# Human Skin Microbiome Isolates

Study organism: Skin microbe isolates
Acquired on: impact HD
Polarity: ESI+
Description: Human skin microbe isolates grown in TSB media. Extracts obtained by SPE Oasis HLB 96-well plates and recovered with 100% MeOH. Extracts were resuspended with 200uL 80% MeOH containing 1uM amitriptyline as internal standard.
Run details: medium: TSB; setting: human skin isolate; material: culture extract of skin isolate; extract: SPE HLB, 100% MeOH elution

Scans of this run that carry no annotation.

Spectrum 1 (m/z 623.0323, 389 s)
623.031(929)
558.015(326)
541.006(93)
540.004(1000)
477.985(376)
475.989(225)
457.980(68)
455.984(211)
415.966(128)
413.972(148)
395.958(43)
393.965(220)
353.947(43)
351.952(86)
333.939(43)
331.945(127)
289.932(59)
125.966(43)

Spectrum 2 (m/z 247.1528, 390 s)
165.093(116)
154.051(35)
149.066(45)
148.064(245)
124.061(1000)
120.054(50)
108.039(33)
107.034(107)
98.030(47)
83.029(38)

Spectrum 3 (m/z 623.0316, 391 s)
623.032(869)
558.015(341)
541.006(86)
540.004(1000)
477.985(438)
475.990(220)
457.979(63)
455.984(224)
415.966(144)
413.972(114)
395.962(50)
393.964(227)
373.957(53)
353.949(46)
351.953(88)
331.945(110)
290.917(51)
289.932(76)

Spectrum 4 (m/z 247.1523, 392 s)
172.091(28)
165.093(88)
154.052(145)
149.068(33)
148.064(287)
125.066(47)
124.061(1000)
120.055(142)
107.032(90)
70.033(52)

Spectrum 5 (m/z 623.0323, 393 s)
623.031(937)
558.015(303)
541.008(85)
540.004(1000)
477.986(375)
475.990(217)
457.979(69)
455.983(198)
415.966(133)
413.972(139)
393.964(215)
353.947(65)
351.952(85)
331.946(131)
329.948(45)
291.928(45)
290.915(48)
289.932(59)

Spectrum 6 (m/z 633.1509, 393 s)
633.149(1000)
494.453(17)
361.020(19)
359.016(19)
358.064(11)
357.059(34)
356.061(17)
355.062(25)
301.048(14)
300.050(19)
299.052(17)
285.997(18)
284.996(16)
266.987(14)
225.040(17)
224.050(11)
223.047(30)
194.987(11)

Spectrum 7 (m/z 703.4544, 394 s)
703.454(134)
531.435(35)
510.458(99)
509.454(182)
195.985(53)
194.985(1000)

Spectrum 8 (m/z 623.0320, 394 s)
623.032(978)
558.015(324)
541.006(106)
540.004(1000)
477.986(381)
475.990(216)
457.979(69)
455.984(181)
415.967(149)
413.972(137)
395.959(46)
393.964(233)
373.955(44)
351.951(82)
331.945(110)
290.916(45)
289.932(81)
269.924(48)

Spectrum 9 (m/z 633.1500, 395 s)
633.149(1000)
373.094(9)
361.019(23)
359.055(10)
358.061(13)
357.059(78)
356.062(22)
355.061(40)
301.051(12)
300.051(11)
299.053(21)
286.997(15)
284.995(31)
227.025(19)
225.042(17)
224.049(16)
223.047(33)
194.985(15)

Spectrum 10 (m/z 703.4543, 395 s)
703.454(131)
531.430(49)
510.458(86)
509.454(166)
195.986(49)
194.984(1000)
187.042(20)
176.973(39)

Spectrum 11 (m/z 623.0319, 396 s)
623.032(914)
558.015(345)
541.006(102)
540.004(1000)
477.986(379)
475.990(214)
457.981(67)
455.982(204)
415.966(143)
413.970(159)
395.961(45)
393.964(228)
353.948(56)
351.952(111)
331.945(115)
291.928(45)
289.932(76)
269.924(57)

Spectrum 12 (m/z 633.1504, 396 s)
633.149(1000)
373.089(9)
361.018(15)
359.026(13)
358.061(27)
357.060(84)
356.062(28)
355.065(33)
301.046(32)
300.054(18)
299.050(27)
286.993(23)
286.000(19)
284.993(21)
266.985(12)
225.039(18)
223.049(29)
73.017(11)

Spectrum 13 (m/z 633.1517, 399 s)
633.154(1000)
631.468(78)
630.431(50)
391.214(57)
357.064(92)
300.050(102)
299.055(58)
194.987(72)
91.027(50)

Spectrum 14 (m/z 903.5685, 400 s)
903.570(1000)
901.562(9)
900.589(13)
845.536(11)
739.451(14)
725.439(17)
523.468(15)

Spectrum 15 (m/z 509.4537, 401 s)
509.455(1000)
507.357(66)
507.217(77)
283.253(279)
256.250(310)
159.094(129)
137.109(115)
123.090(171)
119.061(83)
111.090(86)
109.074(377)
97.073(223)
95.056(443)
85.071(120)
83.054(87)
81.039(226)
71.053(89)
67.023(72)

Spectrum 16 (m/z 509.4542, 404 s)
509.455(1000)
507.338(59)
284.254(53)
283.254(333)
256.251(295)
228.215(62)
211.192(117)
193.179(89)
137.108(138)
124.095(64)
123.092(243)
111.090(71)
109.074(287)
95.056(502)
85.072(193)
83.058(62)
81.038(301)
67.022(54)

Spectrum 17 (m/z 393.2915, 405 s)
393.289(230)
391.274(75)
391.198(47)
223.076(39)
150.006(127)
149.001(1000)
91.025(37)
71.053(36)

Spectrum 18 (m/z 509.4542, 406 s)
509.452(1000)
311.283(48)
283.251(229)
256.250(224)
207.194(95)
193.178(82)
171.042(96)
151.124(65)
137.108(132)
123.092(204)
111.089(62)
109.074(263)
97.073(134)
95.056(361)
93.039(72)
85.071(183)
81.040(126)
71.052(79)

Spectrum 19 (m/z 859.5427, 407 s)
859.543(1000)
857.586(5)
857.463(5)
725.432(20)
697.485(6)
299.248(5)
194.985(11)

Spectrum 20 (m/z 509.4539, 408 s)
509.455(1000)
381.300(79)
283.251(275)
256.250(315)
211.191(114)
184.870(99)
171.043(98)
137.108(258)
123.090(303)
111.090(135)
110.079(74)
109.074(495)
97.072(135)
96.061(113)
95.056(487)
83.055(139)
81.038(312)
71.052(117)

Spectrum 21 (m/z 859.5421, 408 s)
859.543(1000)
856.219(6)
739.446(7)
725.441(15)
697.480(6)
645.350(5)
523.470(5)
495.443(6)
198.954(5)
194.988(7)
145.026(6)

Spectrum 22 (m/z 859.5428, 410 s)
859.542(1000)
857.196(9)
726.439(9)
725.438(18)
689.439(9)
632.447(6)
496.452(5)
495.447(10)
360.187(5)
194.987(11)

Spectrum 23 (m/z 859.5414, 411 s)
859.544(1000)
857.198(32)
739.448(10)
725.445(28)
509.457(10)
194.986(32)

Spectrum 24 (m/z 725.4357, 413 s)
725.436(1000)
687.435(69)
686.442(255)
685.437(778)
552.510(56)
551.502(178)
535.470(121)
497.222(54)
495.259(43)
483.205(46)
475.238(71)
355.275(132)
341.257(121)
299.246(54)
216.967(110)
198.956(722)
194.984(462)
123.092(42)

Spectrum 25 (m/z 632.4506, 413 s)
632.451(1000)
535.336(18)
534.329(18)
523.344(19)
522.339(35)
521.329(17)
520.320(100)
408.189(20)
355.062(17)
223.045(14)
80.915(13)

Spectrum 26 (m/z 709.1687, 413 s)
709.168(406)
707.171(1000)
537.481(21)
536.473(36)
535.470(104)
194.985(45)

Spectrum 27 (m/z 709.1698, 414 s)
709.169(402)
707.170(1000)
535.469(71)
299.246(24)
194.986(43)

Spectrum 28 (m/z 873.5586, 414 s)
873.557(1000)
737.436(8)
726.433(9)
725.433(28)
707.173(14)
704.458(39)
703.454(70)
531.431(6)
510.453(12)
509.454(55)
198.956(12)
194.985(188)
123.091(8)

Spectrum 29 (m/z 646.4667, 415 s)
646.466(1000)
644.456(10)
644.019(8)
643.430(14)
546.455(12)
545.451(10)
536.354(9)
535.344(30)
534.339(86)
524.472(9)
523.467(22)
517.317(8)
453.395(16)
422.209(18)
404.204(10)
312.276(7)
194.986(32)
120.940(9)

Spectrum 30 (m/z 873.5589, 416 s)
873.559(1000)
725.436(21)
704.462(13)
703.449(35)
531.436(9)
510.457(7)
509.453(19)
198.957(5)
194.984(77)

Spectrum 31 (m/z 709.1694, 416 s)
709.169(413)
707.169(1000)
536.474(23)
535.470(60)
299.248(27)
194.985(22)

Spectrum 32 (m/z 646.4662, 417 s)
646.466(1000)
644.023(6)
536.353(6)
535.341(31)
534.340(80)
523.471(13)
517.311(6)
422.210(8)
194.984(16)
95.055(5)

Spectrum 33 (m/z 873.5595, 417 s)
873.558(1000)
725.436(9)
704.459(10)
703.449(18)
509.454(13)
194.986(45)

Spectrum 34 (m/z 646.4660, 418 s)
646.466(1000)
644.449(5)
643.426(5)
545.452(8)
536.346(8)
535.342(36)
534.338(84)
523.472(7)
517.317(12)
507.439(8)
422.212(11)
194.985(15)

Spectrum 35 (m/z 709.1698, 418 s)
709.172(520)
707.365(91)
707.169(1000)
663.454(171)
608.397(83)
607.389(252)
551.329(293)
537.480(124)
536.473(195)
535.469(757)
523.469(91)
496.268(82)
495.265(290)
299.249(163)
198.956(81)
196.992(79)
195.987(77)
194.985(299)

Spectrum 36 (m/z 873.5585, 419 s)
873.559(1000)
725.427(6)
704.453(6)
703.454(12)
509.453(10)
194.984(39)

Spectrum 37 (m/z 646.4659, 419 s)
646.465(1000)
643.432(8)
545.450(7)
535.341(25)
534.337(77)
523.474(11)
518.307(6)
517.315(7)
453.385(7)
422.212(10)
194.984(14)

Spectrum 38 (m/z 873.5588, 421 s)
873.558(1000)
725.437(12)
704.457(7)
703.454(20)
646.459(5)
509.456(16)
194.985(50)

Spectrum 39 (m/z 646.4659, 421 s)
646.465(1000)
644.445(7)
643.524(6)
643.444(9)
545.457(8)
536.350(12)
535.342(19)
534.338(75)
524.470(8)
523.472(15)
517.310(11)
507.440(6)
422.211(10)
194.985(14)
95.056(5)

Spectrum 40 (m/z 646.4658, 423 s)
646.466(1000)
644.528(10)
644.464(13)
644.428(10)
643.485(10)
643.435(11)
545.459(15)
536.346(11)
535.339(17)
534.339(89)
524.478(19)
523.470(28)
517.319(16)
507.443(25)
422.206(15)
194.985(34)
176.970(9)
151.125(11)

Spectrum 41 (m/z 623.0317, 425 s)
623.032(906)
558.015(327)
541.006(105)
540.004(1000)
477.986(398)
475.990(233)
457.978(62)
455.983(202)
415.967(147)
413.971(153)
393.964(230)
353.948(50)
351.952(93)
331.944(123)
290.918(50)
289.932(80)
287.936(52)
269.925(50)

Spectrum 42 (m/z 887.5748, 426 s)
887.574(1000)
717.467(5)
194.986(15)

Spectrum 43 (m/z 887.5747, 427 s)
887.574(1000)
194.986(5)

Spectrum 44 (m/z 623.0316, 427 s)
623.031(887)
558.014(300)
541.007(99)
540.004(1000)
478.982(45)
477.985(370)
475.989(208)
457.979(55)
455.984(178)
415.966(113)
413.971(142)
395.958(46)
393.965(213)
353.947(46)
351.951(78)
331.945(121)
289.931(82)
269.923(41)

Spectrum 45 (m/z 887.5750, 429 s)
887.574(1000)
194.985(11)

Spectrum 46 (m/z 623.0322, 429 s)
623.031(990)
558.015(299)
541.007(99)
540.004(1000)
477.985(349)
475.990(191)
457.979(50)
455.983(178)
415.966(130)
413.971(126)
393.965(195)
353.948(49)
351.952(75)
331.944(103)
290.916(45)
289.933(56)
269.923(42)

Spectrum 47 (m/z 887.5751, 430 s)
887.575(1000)
717.468(8)
194.985(17)

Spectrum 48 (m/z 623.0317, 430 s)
623.032(971)
558.015(305)
541.008(103)
540.004(1000)
478.983(40)
477.986(356)
475.990(199)
457.977(62)
455.983(172)
415.967(127)
413.971(138)
395.960(42)
393.964(183)
351.952(87)
333.941(43)
331.946(84)
289.933(53)

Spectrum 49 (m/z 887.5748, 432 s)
887.574(1000)
717.467(10)
194.985(19)

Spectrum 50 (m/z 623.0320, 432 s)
623.031(941)
558.015(340)
541.007(110)
540.004(1000)
477.987(374)
475.990(209)
457.978(54)
455.983(198)
415.966(124)
413.971(142)
393.964(224)
353.946(44)
351.951(74)
331.945(127)
291.927(50)
289.932(63)
287.936(42)
269.924(48)

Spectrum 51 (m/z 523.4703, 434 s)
523.471(1000)
521.478(51)
521.259(82)
283.251(58)
225.207(52)
208.195(53)
207.195(90)
151.127(120)
137.108(171)
123.091(142)
111.090(125)
109.072(128)
97.073(98)
95.056(281)
83.055(109)
81.039(226)
79.023(60)
69.039(49)

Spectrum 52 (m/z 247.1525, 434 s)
206.124(22)
165.093(64)
154.054(28)
148.065(214)
125.063(66)
124.062(1000)
120.056(64)
107.032(112)
98.030(27)
83.028(26)

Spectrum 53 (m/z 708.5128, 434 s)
665.457(88)
664.460(373)
663.453(687)
609.395(93)
608.394(381)
607.390(879)
552.329(402)
551.327(1000)
537.486(103)
536.475(82)
535.470(233)
523.469(134)
496.263(291)
495.263(852)
439.202(168)
299.244(98)
196.989(88)
194.984(221)

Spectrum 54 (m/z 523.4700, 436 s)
523.469(1000)
521.450(60)
225.206(81)
207.192(98)
151.125(136)
137.108(74)
123.090(163)
111.091(98)
109.074(251)
95.056(331)
85.072(118)
81.038(52)
71.053(55)
69.036(77)

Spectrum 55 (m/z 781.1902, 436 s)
781.191(1000)
523.472(44)
431.082(63)
373.091(70)
372.096(54)
371.095(55)
361.019(62)
360.019(70)
359.019(83)
358.061(48)
357.060(176)
356.061(190)
355.062(214)
301.049(67)
300.051(75)
299.051(160)
284.999(73)
223.049(108)

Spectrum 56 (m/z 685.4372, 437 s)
685.437(1000)
510.458(15)

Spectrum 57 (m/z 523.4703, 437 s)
523.469(1000)
521.336(38)
207.192(70)
151.125(55)
137.110(88)
125.111(37)
123.091(232)
123.016(40)
109.074(160)
95.056(193)
85.071(81)
81.039(88)
69.036(47)

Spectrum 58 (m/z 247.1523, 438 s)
166.095(31)
165.094(125)
148.064(229)
125.065(43)
124.062(1000)
120.054(23)
107.033(69)
83.030(38)

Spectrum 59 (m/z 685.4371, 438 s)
685.437(1000)
510.456(12)

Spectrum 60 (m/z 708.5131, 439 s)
705.212(73)
665.462(66)
664.457(297)
663.455(512)
609.398(73)
608.394(378)
607.392(836)
553.331(68)
552.332(272)
551.328(1000)
535.470(115)
523.472(131)
497.270(64)
496.267(248)
495.264(620)
439.197(121)
196.991(71)
194.985(206)

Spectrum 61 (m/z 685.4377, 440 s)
685.437(1000)
510.456(9)

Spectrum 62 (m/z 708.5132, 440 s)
665.458(71)
664.458(331)
663.454(689)
609.393(77)
608.395(410)
607.390(844)
553.336(106)
552.330(368)
551.327(1000)
537.482(84)
535.470(175)
523.471(103)
497.263(85)
496.265(258)
495.265(880)
440.199(52)
439.198(198)
194.985(178)

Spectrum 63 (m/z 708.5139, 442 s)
665.461(64)
664.456(346)
663.455(525)
609.400(58)
608.393(370)
607.392(817)
553.333(43)
552.331(386)
551.326(1000)
537.482(62)
535.471(119)
523.470(119)
497.274(60)
496.269(212)
495.264(814)
440.205(40)
439.199(149)
194.984(175)

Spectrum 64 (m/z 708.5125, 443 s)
665.460(59)
664.456(340)
663.454(669)
609.397(94)
608.393(485)
607.390(854)
553.331(68)
552.332(366)
551.326(1000)
537.480(60)
535.471(143)
523.470(132)
496.266(272)
495.263(867)
440.205(71)
439.198(135)
196.989(58)
194.984(239)

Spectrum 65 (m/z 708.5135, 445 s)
665.455(53)
664.457(276)
663.453(475)
609.400(103)
608.392(346)
607.390(732)
553.335(75)
552.330(356)
551.327(898)
535.473(91)
524.470(51)
523.472(163)
496.267(307)
495.264(1000)
440.200(52)
439.198(172)
299.248(82)
194.985(189)

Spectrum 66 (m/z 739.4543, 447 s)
739.458(1000)
737.444(27)
564.467(27)
563.463(81)
551.323(24)
523.472(23)
498.270(50)
497.268(205)
497.228(63)
475.236(54)
469.276(40)
423.180(26)
299.249(25)
216.968(123)
199.959(41)
198.957(753)
194.984(26)
176.973(31)

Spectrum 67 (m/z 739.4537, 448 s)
739.454(1000)
737.435(27)
563.464(27)
523.468(40)
509.452(31)
498.272(22)
497.267(124)
497.222(74)
475.239(59)
423.185(75)
401.198(22)
341.259(27)
287.186(51)
216.968(116)
199.959(36)
198.956(729)
194.986(30)
176.971(21)

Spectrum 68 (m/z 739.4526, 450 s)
739.452(1000)
737.429(20)
563.465(28)
523.468(35)
509.452(21)
498.279(38)
498.232(33)
497.267(179)
497.224(113)
475.240(79)
469.279(19)
423.185(76)
299.246(20)
287.187(73)
216.968(125)
199.957(23)
198.956(762)
176.973(31)

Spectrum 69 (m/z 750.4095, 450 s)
713.390(32)
712.385(206)
711.380(534)
710.387(497)
709.382(1000)
693.353(22)
198.958(31)

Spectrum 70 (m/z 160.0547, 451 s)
160.053(364)
158.038(48)
143.050(188)
142.041(85)
140.026(58)
132.056(319)
131.047(80)
130.041(1000)
117.032(173)
115.028(245)
105.043(50)
103.027(43)

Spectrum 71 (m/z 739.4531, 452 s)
739.451(1000)
737.457(24)
665.411(22)
509.462(22)
498.266(25)
498.225(23)
497.268(32)
497.221(71)
475.237(57)
424.185(17)
423.184(51)
299.247(19)
287.186(36)
216.966(83)
199.961(35)
198.956(673)
194.981(18)
176.973(23)

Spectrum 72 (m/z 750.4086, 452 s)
713.383(36)
712.385(192)
711.382(583)
710.385(457)
709.383(1000)
693.349(29)
579.459(26)
198.956(27)

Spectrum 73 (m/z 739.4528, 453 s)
739.451(1000)
737.484(28)
737.417(20)
509.454(19)
498.225(32)
497.223(91)
476.239(26)
475.238(63)
423.184(64)
299.248(24)
287.183(38)
216.969(113)
199.962(26)
198.957(704)
194.985(26)
176.975(18)

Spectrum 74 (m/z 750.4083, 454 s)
713.387(41)
712.386(177)
711.383(500)
710.385(526)
709.383(1000)
579.464(30)
